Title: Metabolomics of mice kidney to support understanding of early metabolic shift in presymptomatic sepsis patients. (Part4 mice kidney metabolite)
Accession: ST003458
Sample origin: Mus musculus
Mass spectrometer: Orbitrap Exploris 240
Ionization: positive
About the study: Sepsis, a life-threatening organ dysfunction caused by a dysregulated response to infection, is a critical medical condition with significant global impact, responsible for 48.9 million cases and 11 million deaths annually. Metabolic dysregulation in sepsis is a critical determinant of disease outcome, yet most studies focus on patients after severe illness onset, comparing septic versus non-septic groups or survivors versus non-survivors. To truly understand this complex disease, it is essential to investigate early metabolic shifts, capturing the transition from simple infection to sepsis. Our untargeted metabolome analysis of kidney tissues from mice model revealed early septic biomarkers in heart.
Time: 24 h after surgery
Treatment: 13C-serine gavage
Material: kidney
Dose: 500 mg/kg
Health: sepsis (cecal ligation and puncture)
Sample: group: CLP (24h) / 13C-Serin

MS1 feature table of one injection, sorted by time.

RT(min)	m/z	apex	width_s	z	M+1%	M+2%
7.46	820.184	2.9e6	3	-	-	-
7.46	728.606	2.9e6	3	-	-	-
7.46	543.295	2.8e6	3	2	92	-
7.46	225.110	2.7e6	3	-	-	-
7.46	728.405	2.4e6	3	-	-	-
7.46	828.170	2.0e6	3	-	-	-
7.46	662.938	1.9e6	3	-	-	-
7.46	875.455	1.9e6	3	-	-	-
7.46	728.807	1.7e6	3	-	-	-
7.46	656.350	1.6e6	3	-	-	-
7.46	786.620	1.5e6	5	-	-	-
7.46	820.688	1.4e6	3	-	-	-
7.46	819.936	1.3e6	3	-	-	-
7.46	72.440	1.1e6	3	-	-	-
7.46	910.506	1.1e6	3	-	-	-
7.46	910.254	1.0e6	3	-	-	-
7.46	656.550	1.0e6	3	-	-	-
7.46	372.286	8.4e5	3	-	-	-
7.47	914.485	1.4e6	3	-	-	-
7.47	786.408	1.1e6	5	-	-	-
7.47	829.917	1.1e6	4	-	-	-
7.47	827.642	9.9e5	3	-	-	-
7.48	748.420	2.7e6	3	-	-	-
7.48	748.219	2.4e6	3	-	-	-
7.48	748.620	2.2e6	3	-	-	-
7.48	309.227	2.1e6	5	-	-	-
7.48	479.321	2.0e6	3	-	-	-
7.48	722.397	1.3e6	5	-	-	-
7.48	827.850	1.0e6	3	-	-	-
7.49	775.633	1.8e6	3	-	-	-
7.50	603.354	3.4e6	3	-	-	-
7.50	963.042	3.2e6	3	2	165	-
7.50	625.337	1.8e6	5	-	-	-
7.50	85.672	1.8e6	3	-	-	-
7.50	775.233	1.6e6	5	-	-	-
7.50	781.820	1.5e6	4	-	-	-
7.50	848.056	1.2e6	3	-	-	-
7.51	78.210	3.5e6	3	-	-	-
7.51	717.114	3.3e6	3	2	54	-
7.51	944.834	2.9e6	3	3	122	-
7.51	78.155	2.7e6	3	-	-	-
7.51	563.711	2.6e6	3	-	-	-
7.51	716.863	2.4e6	3	2	119	-
7.51	708.879	1.9e6	3	2	127	-
7.51	78.238	1.8e6	3	-	-	-
7.51	955.481	1.3e6	3	3	146	-
7.51	203.086	8.6e5	12	-	-	-
7.52	949.003	1.8e6	3	-	-	-
7.52	948.757	1.6e6	4	2	84	-
7.52	759.203	1.1e6	4	-	-	-
7.57	212.164	1.5e6	3	-	-	-
7.57	158.027	1.3e6	3	-	-	-
7.59	268.188	1.5e6	3	-	-	-
7.59	823.051	1.2e6	3	-	-	-
7.59	891.489	1.1e6	3	-	-	-
7.59	686.211	8.7e5	3	-	-	-
7.59	179.143	4.9e5	5	-	-	-
7.60	798.958	2.3e6	3	-	-	-
7.60	287.149	1.8e6	3	-	-	-
7.60	799.230	1.2e6	3	-	-	-
7.60	732.293	8.3e5	3	-	-	-
7.60	891.823	7.8e5	3	-	-	-
7.60	669.119	4.3e5	3	-	-	-
7.61	799.049	2.3e6	3	-	-	-
7.61	798.867	1.8e6	3	-	-	-
7.61	878.652	1.7e6	3	-	-	-
7.61	798.775	1.5e6	3	-	-	-
7.61	878.552	1.5e6	3	2	53	-
7.61	798.683	9.7e5	5	-	-	-
7.62	216.196	1.4e6	3	-	-	-
7.62	203.128	1.0e6	3	-	-	-
7.62	238.179	6.1e5	5	-	-	-
7.63	181.122	8.3e5	3	-	-	-
7.63	505.317	7.7e5	3	-	-	-
7.63	461.291	6.5e5	3	-	-	-
7.63	483.304	6.5e5	3	-	-	-
7.66	592.405	3.3e6	3	-	-	-
7.66	87.044	2.6e6	3	-	-	-
7.66	586.183	1.7e6	3	-	-	-
7.66	586.040	1.6e6	3	-	-	-
7.66	205.143	1.6e6	3	-	-	-
7.66	824.449	1.5e6	3	-	-	-
7.66	824.850	1.5e6	2	-	-	-
7.66	824.249	1.4e6	3	-	-	-
7.66	824.649	1.3e6	3	-	-	-
7.66	75.950	1.3e6	3	-	-	-
7.66	687.043	1.2e6	3	3	102	-
7.66	381.254	1.2e6	3	-	-	-
7.66	586.326	1.2e6	3	-	-	-
7.66	197.154	8.6e5	3	-	-	-
7.66	830.637	7.2e5	3	-	-	-
7.67	687.209	1.8e6	3	3	71	-
7.67	585.897	1.5e6	3	-	-	-
7.67	830.834	1.0e6	3	-	-	-
7.67	692.699	8.4e5	3	-	-	-
7.67	113.060	7.6e5	5	-	-	-
7.67	686.874	5.8e5	3	-	-	-
7.67	241.141	4.9e5	3	-	-	-
7.68	725.405	2.1e6	3	3	118	-
7.68	332.161	2.0e6	3	-	-	-
7.68	257.222	1.3e6	3	-	-	-
7.68	337.116	8.3e5	3	-	-	-
7.68	315.134	6.5e5	3	-	-	-
7.68	284.295	5.9e5	15	-	-	-
7.69	384.296	1.5e6	5	-	-	-
7.69	367.269	1.3e6	5	-	-	-
7.69	163.075	1.1e6	3	-	-	-
7.69	822.223	6.0e5	3	-	-	-
7.71	259.238	1.5e6	3	-	-	-
7.72	217.122	9.2e5	3	-	-	-
7.73	299.062	1.7e6	3	-	-	-
7.73	251.128	5.5e5	3	-	-	-
7.74	749.084	1.5e6	3	3	106	-
7.74	495.224	9.0e5	3	-	-	-
7.75	810.508	2.6e6	3	-	-	-
7.75	810.691	2.2e6	3	-	-	-
7.75	810.599	2.2e6	3	-	-	-
7.75	810.781	2.0e6	3	-	-	-
7.75	891.458	1.9e6	3	-	-	-
7.75	891.358	1.8e6	3	2	67	-
7.75	891.558	1.6e6	4	-	-	-
7.75	242.212	1.5e6	3	-	-	-
7.75	810.870	1.4e6	3	-	-	-
7.75	810.325	1.1e6	3	-	-	-
7.75	810.963	1.1e6	3	-	-	-
7.75	743.049	8.7e5	3	-	-	-
7.75	97.101	5.3e5	3	-	-	-
7.75	151.148	4.5e5	3	-	-	-
7.75	743.299	4.3e5	3	-	-	-
7.77	229.180	3.2e6	4	-	-	-
7.77	810.418	2.9e6	3	-	-	-
7.77	135.080	2.2e6	3	-	-	-
7.77	298.178	2.0e6	3	-	-	-
7.77	266.152	1.8e6	4	-	-	-
7.77	243.195	1.7e6	3	-	-	-
7.77	810.233	1.5e6	3	-	-	-
7.77	891.755	1.4e6	3	-	-	-
7.77	107.049	1.2e6	3	-	-	-
7.77	227.212	9.3e5	3	-	-	-
7.77	95.085	7.7e5	5	-	-	-
7.77	893.758	6.7e5	6	-	-	-
7.77	811.055	6.5e5	4	-	-	-
7.77	921.368	4.8e5	6	-	-	-
7.78	109.101	1.6e6	4	-	-	-
7.79	255.158	4.7e5	6	-	-	-
7.80	155.107	6.1e5	13	-	-	-
7.81	227.164	1.0e6	3	-	-	-
7.81	346.223	7.4e5	3	-	-	-
7.81	249.148	5.5e5	6	-	-	-
7.82	209.154	1.3e6	3	-	-	-
7.82	191.164	7.1e5	3	-	-	-
7.82	241.038	5.2e5	3	-	-	-
7.82	304.894	4.5e5	73	-	-	-
7.83	225.043	2.6e6	3	-	-	-
7.83	448.218	2.0e6	3	-	-	-
7.83	237.079	1.7e6	3	-	-	-
7.83	264.055	1.6e6	3	-	-	-
7.83	265.053	1.0e6	3	-	-	-
7.83	207.032	9.0e5	3	-	-	-
7.83	753.755	7.9e5	3	3	104	-
7.83	279.030	7.0e5	3	-	-	-
7.83	239.059	6.6e5	3	-	-	-
7.84	170.154	6.9e5	3	-	-	-
7.84	237.157	6.8e5	3	-	-	-
7.84	215.164	4.4e5	5	-	-	-
7.85	265.104	9.9e5	3	-	-	-
7.85	308.171	4.6e5	3	-	-	-
7.86	442.338	1.4e6	5	1	22	-
7.89	252.997	3.3e6	3	-	-	-
7.89	174.992	1.4e6	3	-	-	-
7.89	534.255	1.1e6	3	-	-	-
7.89	350.987	7.1e5	3	-	-	-
7.89	348.990	7.0e5	3	-	-	-
7.89	98.984	5.1e5	3	-	-	-
7.89	254.994	5.0e5	3	-	-	-
7.89	332.999	4.7e5	3	-	-	-
7.90	392.228	5.3e5	3	-	-	-
7.91	376.260	1.8e6	3	-	-	-
7.93	202.180	7.2e5	3	-	-	-
7.93	197.154	5.2e5	12	-	-	-
7.93	266.139	4.8e5	3	-	-	-
7.94	242.211	7.5e5	3	-	-	-
7.95	620.292	7.6e5	3	-	-	-
7.97	139.148	1.3e6	3	-	-	-
7.97	225.149	1.3e6	3	-	-	-
7.97	81.070	1.2e6	3	-	-	-
7.98	309.204	6.8e5	4	-	-	-
7.98	97.101	5.0e5	3	-	-	-
8.01	209.154	1.2e6	3	-	-	-
8.02	371.241	1.5e6	62	-	-	-
8.02	225.196	1.2e6	3	-	-	-
8.02	228.269	9.3e5	3	-	-	-
8.03	360.324	3.1e6	20	1	26	-
8.03	355.246	4.4e5	3	-	-	-
8.03	295.190	4.4e5	3	-	-	-
8.04	198.185	5.1e5	3	-	-	-
8.06	288.290	9.2e5	7	-	-	-
8.06	227.201	6.9e5	3	-	-	-
8.06	376.298	6.3e5	20	-	-	-
8.07	437.194	1.3e6	3	-	-	-
